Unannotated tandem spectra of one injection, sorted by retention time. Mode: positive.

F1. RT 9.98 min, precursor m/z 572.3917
177.0866 15
202.1205 16
220.1367 9
248.1273 21
249.1388 14
266.1358 12
317.1758 9
400.2407 16
460.2678 28
461.2685 11
462.2909 12
512.3694 13
514.3783 9
572.3898 100

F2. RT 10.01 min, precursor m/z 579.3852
101.0632 16
103.0553 9
161.9902 9
183.1665 8
211.0987 8
256.9841 9
281.1683 12
321.2000 16
393.1919 15
415.2844 9
465.2473 11
467.2586 26
577.3669 30
579.3859 100

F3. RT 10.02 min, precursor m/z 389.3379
93.0686 11
101.0592 12
121.0358 10
135.1150 11
137.1304 12
149.0245 100
150.0275 20
153.0938 11
168.0264 11
192.0089 14
341.1970 23
357.2201 10
387.1934 12
389.3359 11

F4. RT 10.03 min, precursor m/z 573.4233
125.0994 22
177.0856 19
241.0717 26
247.1067 27
248.0940 18
283.1898 15
337.2311 15
359.2273 15
400.2454 14
461.2901 34
462.2974 17
512.3718 18
571.4214 26
573.4263 100

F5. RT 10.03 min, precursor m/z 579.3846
240.1474 9
277.2170 8
281.1701 10
284.2445 8
299.2233 9
322.2139 8
325.3136 8
465.2455 16
467.2632 14
535.3233 8
535.8293 8
561.1819 8
577.3706 26
579.3839 100

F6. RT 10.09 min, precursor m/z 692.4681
190.8948 8
284.1571 11
307.1526 7
495.2693 9
505.3354 8
607.3896 14
610.4747 13
632.4512 16
633.4559 11
689.4410 8
689.5172 100
690.4489 13
690.5215 54
692.4631 44

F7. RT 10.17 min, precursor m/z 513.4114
90.9748 2
95.0872 2
107.9697 3
121.1094 2
134.0863 3
215.1285 3
223.1974 3
245.2258 3
275.1949 3
283.2632 3
381.8095 3
475.4534 3
511.4091 3
513.4110 100

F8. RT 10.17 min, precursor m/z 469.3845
121.0703 6
121.1104 6
162.0508 6
191.1833 5
198.0940 6
212.2344 6
228.9989 5
236.1043 6
241.1124 6
343.1740 5
355.8573 6
411.3599 6
467.8123 5
469.3849 100

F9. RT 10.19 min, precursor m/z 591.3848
165.0532 19
193.0485 21
211.0603 33
213.0749 34
229.0687 12
285.1329 17
311.3153 12
367.1408 14
419.2447 28
480.2661 17
481.2751 32
531.3618 15
533.3774 19
591.3838 100

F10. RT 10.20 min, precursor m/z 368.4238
83.0899 10
86.0991 8
97.0668 9
109.1025 8
111.0483 10
159.1163 9
183.1845 7
231.1368 8
258.0845 7
313.2691 7
324.3258 65
325.3295 12
366.4098 8
368.4225 100

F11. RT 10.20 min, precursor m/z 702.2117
223.0622 56
266.9980 15
281.0473 16
299.0625 31
300.0610 18
342.0207 14
355.0681 100
356.0690 24
357.0677 28
359.0266 32
371.1017 37
372.1077 14
429.0880 20
430.0885 18

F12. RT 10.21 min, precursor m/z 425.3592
91.8872 5
151.1472 5
165.1656 4
205.1960 5
206.1938 4
225.2246 5
240.0057 5
248.0231 5
253.2566 5
296.2596 5
298.2680 4
367.3544 5
391.3674 5
425.3590 100

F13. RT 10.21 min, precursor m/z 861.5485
415.1762 100
416.1791 28
471.2363 82
472.2405 26
527.3019 86
528.3015 59
564.2296 18
581.2369 68
582.2391 26
583.3619 18
637.2996 20
638.3011 27
675.3445 29
861.5531 22

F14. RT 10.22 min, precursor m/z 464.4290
84.0822 54
113.1318 61
124.0876 51
133.0863 74
151.0975 100
177.1501 58
178.1224 50
195.1196 68
211.0171 52
254.2483 65
403.4121 50
449.4148 52
461.3956 65
462.4153 52

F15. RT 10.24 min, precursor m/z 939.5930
261.1530 5
415.1667 7
471.2437 5
478.2752 9
478.7768 5
527.2933 8
528.3047 6
582.2449 7
638.3128 6
639.2948 5
640.4182 5
807.4787 6
937.5901 5
939.5955 100

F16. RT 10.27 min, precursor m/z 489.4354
114.0895 10
148.9969 11
150.0299 9
151.1007 10
233.1509 10
257.1909 9
270.2444 31
275.2710 9
282.8453 10
374.1731 10
445.3667 9
487.3631 11
487.4093 27
489.4366 100

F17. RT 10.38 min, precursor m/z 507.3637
123.1196 12
139.0388 10
193.1979 11
211.0575 14
254.2445 9
351.2191 9
393.2163 10
395.2381 12
396.2384 10
503.2734 12
504.4124 16
505.2972 11
505.3412 10
507.3611 100

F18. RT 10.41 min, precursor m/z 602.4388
87.0480 10
207.0650 13
225.0755 36
376.1696 11
398.2225 10
433.2607 21
488.2998 14
490.3124 39
491.3069 12
492.3172 11
493.2744 11
600.4209 45
600.5334 17
602.4376 100

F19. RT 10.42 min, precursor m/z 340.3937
95.0911 4
96.0900 3
97.0668 4
105.0679 3
107.0875 5
131.9314 4
137.1303 5
159.0135 3
206.2051 3
210.1026 3
256.2611 3
297.3280 4
338.3398 13
340.3914 100

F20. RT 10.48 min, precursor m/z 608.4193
225.0734 72
239.0489 46
272.1434 30
383.3222 31
429.2004 29
493.2776 59
495.2994 48
496.2879 44
545.3727 49
547.3939 36
605.4076 100
605.4894 31
606.4091 66
608.4174 99

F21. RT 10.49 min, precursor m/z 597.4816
190.1248 51
262.1114 52
264.1249 100
265.1212 55
282.1280 55
310.3137 34
318.1752 35
371.1492 38
377.1668 48
488.2985 64
489.2966 35
549.3591 55
555.3156 34
595.3702 36

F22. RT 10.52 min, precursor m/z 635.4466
175.0345 13
200.9553 12
248.1733 12
323.9489 14
431.4478 13
497.4705 15
521.3057 19
522.3066 16
523.3954 17
532.2507 14
632.5246 13
633.4282 77
633.4912 16
635.4468 100

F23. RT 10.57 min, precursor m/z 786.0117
87.0467 68
117.0900 31
123.0490 34
175.1344 58
190.9086 39
200.1228 34
203.1285 100
244.1638 32
258.1612 32
302.2290 43
398.0161 36
418.7427 32
589.2559 33
783.5493 46

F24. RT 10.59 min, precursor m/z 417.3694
107.9697 13
146.9776 11
149.0248 28
211.0949 11
234.1231 10
266.1299 10
405.7788 13
408.8881 10
415.2638 10
415.3018 12
415.3311 12
415.3646 22
415.8473 11
417.3703 100

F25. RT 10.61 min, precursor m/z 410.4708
72.9586 8
109.1045 6
123.0776 7
131.9792 8
135.1125 6
150.0517 6
165.1731 5
177.1631 6
214.2576 9
215.2550 13
242.2857 10
368.9807 6
407.6990 6
410.4715 100

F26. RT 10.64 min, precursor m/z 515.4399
93.0743 27
97.1040 26
121.0681 25
145.1040 25
235.2439 28
298.2336 39
311.2494 25
336.7938 24
345.2321 24
397.3343 24
431.2166 26
512.4882 24
513.5005 28
515.4379 100

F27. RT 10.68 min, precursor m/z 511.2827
99.1222 16
108.0937 17
111.0818 14
123.0424 13
142.9382 100
170.9845 13
237.0890 13
251.1194 14
254.8819 13
318.7854 14
470.3268 15
481.7506 19
509.3622 38
509.6526 15

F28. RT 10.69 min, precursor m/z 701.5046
158.1249 11
206.1338 14
222.0201 11
279.2030 11
295.9243 11
355.0480 11
460.3162 11
525.5077 11
545.3965 11
558.3270 12
589.3847 14
698.3670 11
698.9391 14
701.5038 100

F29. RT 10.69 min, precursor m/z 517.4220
97.1060 15
111.0567 14
139.0786 14
162.0509 14
207.0281 15
222.9867 14
304.0565 14
321.1891 15
353.1702 17
469.3632 16
511.7055 16
515.3480 100
515.4427 47
517.4187 58

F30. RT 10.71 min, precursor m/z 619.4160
101.0751 13
117.0921 15
132.1003 20
133.0937 13
164.9207 21
210.9274 19
255.1262 12
267.1588 12
455.3377 18
533.3331 12
574.5874 14
617.3931 25
617.4909 20
619.4221 100

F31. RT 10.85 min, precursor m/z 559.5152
129.0747 10
179.1213 9
184.0742 9
218.0747 10
233.1600 10
282.2839 10
427.8013 10
482.4665 11
497.5326 10
515.3138 19
516.4274 12
530.2119 10
557.4514 11
559.5156 100

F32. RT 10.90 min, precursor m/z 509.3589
101.0732 12
111.0965 15
142.9418 19
158.9660 11
165.0558 11
176.0802 12
217.8253 11
228.1126 14
283.2647 11
320.8830 11
397.2367 37
469.3211 12
507.3311 11
509.3596 100

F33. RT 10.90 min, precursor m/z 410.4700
71.0192 13
95.0911 10
144.1502 13
175.9589 14
197.0185 11
214.2493 23
243.1262 12
245.0692 12
269.1806 9
305.0835 11
349.1436 11
355.1493 9
367.2001 10
410.4731 100

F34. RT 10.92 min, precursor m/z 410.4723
107.9656 13
159.1389 14
163.1485 12
178.9006 14
183.0939 14
187.1535 14
215.2576 12
223.0907 13
235.1373 14
242.2793 15
299.1613 12
343.2517 12
375.3932 13
410.4701 100

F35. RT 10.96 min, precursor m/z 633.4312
141.0218 8
150.1542 10
207.1054 8
283.2668 9
310.3034 7
311.1443 8
342.7878 8
392.1962 8
410.2322 8
517.8395 7
521.3109 21
522.3138 12
551.9622 9
633.4313 100

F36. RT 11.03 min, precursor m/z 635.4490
189.1168 6
267.1170 6
282.2241 7
336.2281 5
482.5272 8
521.3088 18
522.3110 8
523.3227 11
524.3179 7
577.3552 6
591.0241 5
633.4310 50
633.4982 13
635.4511 100

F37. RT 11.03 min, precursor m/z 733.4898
87.0470 18
133.0871 27
158.1251 17
206.1370 17
232.1264 16
236.1597 16
242.8847 15
317.2225 16
356.2255 14
380.2542 18
462.7535 14
730.5249 41
731.5365 18
733.4871 100

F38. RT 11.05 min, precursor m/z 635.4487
237.1106 7
328.0087 7
349.2552 7
360.9722 7
382.0316 7
521.3088 19
522.3177 11
523.3232 15
524.3217 7
567.4439 7
592.0393 7
633.3027 9
633.4326 53
635.4477 100

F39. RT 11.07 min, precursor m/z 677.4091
124.1010 26
180.1792 19
208.8944 18
251.0535 21
256.9078 19
332.1725 20
335.2010 20
356.8598 19
361.2707 18
495.2692 18
607.3901 18
621.4130 18
634.4565 18
677.4108 100

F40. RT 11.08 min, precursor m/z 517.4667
121.1032 8
131.0926 9
133.0870 11
169.9931 8
184.1094 10
194.1690 9
265.0643 8
310.9585 9
348.8577 8
469.3122 12
515.3547 36
515.4348 19
515.4990 8
517.4685 100

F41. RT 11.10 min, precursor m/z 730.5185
193.0598 15
207.1026 13
226.9565 13
297.1877 17
371.2440 14
378.1443 14
476.1130 14
513.3529 13
563.3267 13
595.2792 13
727.4602 16
727.9933 25
728.5090 32
730.5189 100

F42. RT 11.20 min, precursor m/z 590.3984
134.0242 17
217.1480 16
435.2795 14
438.2957 16
447.2847 14
456.1739 15
458.2949 15
492.1597 19
551.4061 15
587.5446 100
588.3795 34
588.4939 25
588.5562 49
588.8728 15

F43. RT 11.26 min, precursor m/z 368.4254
97.1021 7
98.0583 7
104.0221 7
139.1091 8
170.9637 6
174.0182 8
232.8960 7
239.0274 7
309.0928 7
324.3244 68
325.3304 17
335.0114 6
355.7338 7
368.4237 100

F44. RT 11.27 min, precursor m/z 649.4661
87.0461 11
198.9596 12
206.8908 13
211.0574 15
213.0786 15
252.1253 12
263.1420 12
286.1399 13
368.8054 13
378.2268 13
535.3251 29
647.3885 17
647.4423 77
649.4622 100

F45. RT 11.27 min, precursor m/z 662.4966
80.9512 17
232.8991 18
288.9366 16
289.0538 18
328.9340 18
366.1950 16
420.3226 18
422.3138 18
433.1592 17
482.2922 18
496.2786 19
551.3805 17
659.5595 16
662.4963 100

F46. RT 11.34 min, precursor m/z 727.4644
100.0864 56
200.1252 52
261.1724 58
264.1266 53
293.7196 62
294.1447 77
297.0952 51
323.1089 51
492.2528 49
560.2737 53
685.4305 56
686.5666 51
725.4604 62
727.4553 100

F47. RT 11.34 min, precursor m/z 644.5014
98.9205 21
195.0730 21
213.0744 100
231.0873 25
232.9842 22
253.0814 21
294.1320 24
378.2307 24
462.6848 21
523.3367 21
535.3251 38
536.3196 24
641.9035 22
642.4865 29

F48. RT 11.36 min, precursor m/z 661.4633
120.0032 11
121.0682 12
124.0500 13
180.0671 11
317.2294 12
397.1919 13
477.3413 19
524.4286 11
564.4832 11
590.4778 13
615.4142 12
658.5629 11
659.5251 12
661.4618 100

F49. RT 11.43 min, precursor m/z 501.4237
125.0705 34
153.8029 21
179.1027 23
184.8869 24
186.9006 23
223.7413 24
253.2533 22
329.2116 21
361.1758 26
399.2266 22
457.2810 41
498.8014 23
499.4062 21
501.4264 100

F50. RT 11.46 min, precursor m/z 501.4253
88.0505 20
148.9847 17
163.0367 16
280.2103 16
287.1406 13
323.0621 14
371.1706 17
384.0541 15
435.2257 14
437.4264 14
457.2832 43
498.4551 13
499.4050 13
501.4256 100

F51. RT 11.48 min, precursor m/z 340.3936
98.0958 9
115.9635 6
123.1153 9
163.1438 7
165.0303 11
176.0565 9
184.8843 9
185.0006 6
204.0700 8
230.0111 8
232.7445 8
239.2396 9
296.2904 6
340.3915 100

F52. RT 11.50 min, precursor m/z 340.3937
98.0210 6
155.1471 6
162.0334 7
171.0704 6
184.8859 5
203.2190 6
211.0808 7
214.9685 6
261.1533 8
263.1552 6
296.3018 8
297.2906 7
313.9595 8
340.3942 100

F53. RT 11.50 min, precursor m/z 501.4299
80.9495 83
101.0413 83
106.9478 64
114.0917 65
183.0671 76
184.8898 81
216.0687 73
235.0947 74
241.0973 65
298.0246 82
311.2848 77
385.3101 85
457.2708 90
501.4227 100

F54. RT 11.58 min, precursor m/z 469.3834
122.0982 88
179.1478 79
184.8868 79
255.0564 79
258.1515 88
301.1137 81
315.7119 85
340.9313 100
350.9954 82
369.2366 88
397.2826 84
423.3108 81
466.2142 97
466.5288 85

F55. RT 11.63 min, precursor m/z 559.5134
158.0176 22
158.9711 17
162.0536 23
169.0480 19
187.0531 17
280.2639 18
304.0291 19
339.1834 19
457.3599 18
514.4548 19
515.3157 37
557.4907 44
557.5623 18
559.5141 100

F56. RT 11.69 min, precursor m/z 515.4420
210.1806 20
218.0308 23
228.2298 20
242.8474 26
280.2604 18
283.2582 18
293.0693 20
363.3289 19
379.0262 20
412.2699 28
469.3017 31
513.3832 24
513.4169 22
515.4375 100

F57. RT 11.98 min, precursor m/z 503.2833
98.1253 15
111.0630 10
125.8855 10
198.1222 12
283.1731 10
399.2268 12
403.2245 10
429.1511 9
457.2745 16
457.3042 15
458.2876 11
501.3750 19
501.4741 9
503.2845 100

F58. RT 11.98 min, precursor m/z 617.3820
87.0424 51
133.0847 42
199.1391 50
202.8136 49
205.1219 51
219.1689 100
262.1692 47
299.1991 47
315.2885 51
425.2274 43
472.4072 47
614.4183 44
615.4456 58
615.4905 53

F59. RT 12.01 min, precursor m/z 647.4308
167.1003 13
247.1758 15
267.9137 14
331.0217 14
363.3217 15
485.9316 13
513.4886 13
576.5000 20
587.4649 12
608.4220 100
609.4254 38
628.7866 13
645.5809 14
647.4363 30

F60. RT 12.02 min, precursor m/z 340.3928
91.0604 15
146.0660 10
184.9737 9
199.0020 13
207.0971 10
207.1715 12
209.1044 11
225.0459 12
226.0221 9
284.3287 9
294.1459 10
296.2975 9
300.2458 18
340.3937 100

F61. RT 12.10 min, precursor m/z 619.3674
87.0443 18
117.0951 19
161.0253 18
216.9197 17
312.1550 19
313.2019 18
328.1379 17
357.2466 16
367.1430 15
616.4828 26
616.5498 23
617.4012 25
617.4851 23
619.3715 100

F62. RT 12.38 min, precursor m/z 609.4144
87.9853 17
107.9699 16
125.1351 18
135.0042 32
163.0674 16
323.1663 16
343.2151 18
383.0503 15
400.9170 16
423.1971 16
533.5133 16
559.8741 17
577.8808 15
609.4121 100

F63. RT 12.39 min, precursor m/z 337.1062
110.0953 44
116.8881 37
134.8887 35
148.0740 38
160.2016 37
176.0709 44
216.1301 44
224.1291 100
239.1660 44
243.1047 44
251.1228 37
256.2583 39
277.1014 38
278.1448 35

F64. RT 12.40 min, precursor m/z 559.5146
178.0191 17
226.9550 22
278.8911 17
291.0107 17
333.1768 17
364.0720 17
391.2993 18
421.2282 23
434.0037 17
492.7162 16
499.3704 16
557.4386 22
557.4865 34
559.5126 100

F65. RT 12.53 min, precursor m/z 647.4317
102.0810 22
117.0880 21
135.0088 26
145.0825 23
157.1243 37
186.1244 38
206.1368 23
273.1874 26
342.7143 23
438.2796 23
445.3702 21
456.0046 23
645.4940 26
647.4351 100

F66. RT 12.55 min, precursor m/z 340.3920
107.9697 18
156.0992 8
176.0617 7
183.1369 7
196.8594 10
203.0517 7
282.1637 7
296.2082 6
296.2922 15
297.3006 6
310.3032 8
321.6631 8
338.3671 8
340.3932 100

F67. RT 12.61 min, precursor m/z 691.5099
87.0461 7
98.9184 7
182.7792 8
216.9256 16
226.9540 14
232.0927 7
242.2898 7
465.2400 15
525.3571 7
577.3770 13
579.3854 12
689.4894 31
689.5544 13
691.5099 100

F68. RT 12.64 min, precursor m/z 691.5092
191.0432 8
196.8734 7
210.0566 7
226.9503 10
229.1345 8
417.2554 9
467.2733 7
520.2759 8
578.3801 12
579.3805 20
580.3947 9
581.3947 12
689.4927 62
691.5086 100

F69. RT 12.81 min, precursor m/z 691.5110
90.9314 15
135.0043 14
161.1214 12
333.1990 15
418.0078 16
489.2810 14
577.3665 21
577.4226 13
578.3736 19
579.3897 23
607.2612 14
689.4437 36
689.4948 69
691.5068 100

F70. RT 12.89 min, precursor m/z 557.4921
87.0481 75
128.9552 75
158.9640 100
180.1072 68
180.9031 66
182.0546 67
197.1470 68
213.8828 66
218.9182 71
225.1174 83
293.2192 81
410.4258 73
514.3401 66
525.3489 74

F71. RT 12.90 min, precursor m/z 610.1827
132.1028 15
221.0860 24
225.0417 16
239.0908 17
240.0952 16
285.0061 28
287.0070 19
299.0590 21
355.0692 100
356.0721 56
357.0648 29
400.9799 22
418.9975 16
419.9927 17

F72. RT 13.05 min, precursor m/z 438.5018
135.0007 13
242.2856 19
254.0860 12
269.3012 11
270.9707 12
288.2061 12
355.1492 10
371.1695 11
380.2228 13
394.0011 10
396.2969 17
398.2423 11
436.4002 13
438.5032 100

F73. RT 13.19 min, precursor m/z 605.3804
171.0989 6
180.9858 7
184.8924 7
200.9595 8
226.9528 6
275.1688 6
412.2961 8
481.9952 6
509.9131 6
536.4922 6
537.3927 100
538.3958 20
539.3947 8
603.4045 16

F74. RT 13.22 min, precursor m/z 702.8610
90.9774 7
98.9125 6
158.9636 13
184.0741 7
190.0910 6
218.9180 8
226.9509 100
294.9375 8
350.1619 4
352.8947 8
354.9431 4
362.8649 4
362.9221 25
430.9088 10

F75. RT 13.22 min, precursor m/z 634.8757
90.9781 8
158.9654 61
159.9650 7
162.0560 7
216.9205 10
226.8773 7
226.9520 100
245.0454 7
292.9242 7
301.2070 7
343.1300 7
364.8800 7
365.1003 7
432.2698 9

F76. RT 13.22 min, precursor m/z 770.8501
158.9660 16
170.0033 10
226.9501 100
268.8511 10
294.9376 12
330.2837 9
336.9389 10
341.3058 9
362.9231 69
430.9096 27
498.9229 11
566.8845 16
627.5294 17
628.5414 10

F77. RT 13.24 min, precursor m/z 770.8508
93.0704 12
120.9670 12
158.9648 12
184.0741 13
204.0754 12
226.9532 100
293.1642 12
342.3165 14
357.1484 12
362.9202 35
430.9069 36
554.9124 12
627.5324 26
627.5665 17

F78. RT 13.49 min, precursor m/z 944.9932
86.0973 35
173.1277 38
194.0912 35
230.1073 32
236.9144 30
312.8821 33
629.2689 33
680.8223 32
726.0308 32
749.6480 32
791.7170 30
879.5185 39
943.0757 33
944.9885 100

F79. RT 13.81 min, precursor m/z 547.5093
115.9625 100
118.9601 16
133.9697 32
186.9494 18
202.9581 15
208.9602 15
359.9602 17
395.4779 17
433.4811 15
455.9276 15
470.2878 15
526.4855 16
526.9933 21
527.4825 25

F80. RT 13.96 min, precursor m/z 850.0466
284.2776 13
462.8123 14
554.3879 10
594.6819 9
617.7233 14
653.2842 13
718.1728 9
778.7712 10
806.9301 11
807.9987 100
808.1025 10
808.1559 9
808.9960 17
809.0829 13

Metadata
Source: Mus musculus
MS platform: maXis
This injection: genotype: germ free; extract: ethanol-water (9:1); health: healthy; sex: female; method: extraction ethanol-water (9:1); C18 positive ESI
Study: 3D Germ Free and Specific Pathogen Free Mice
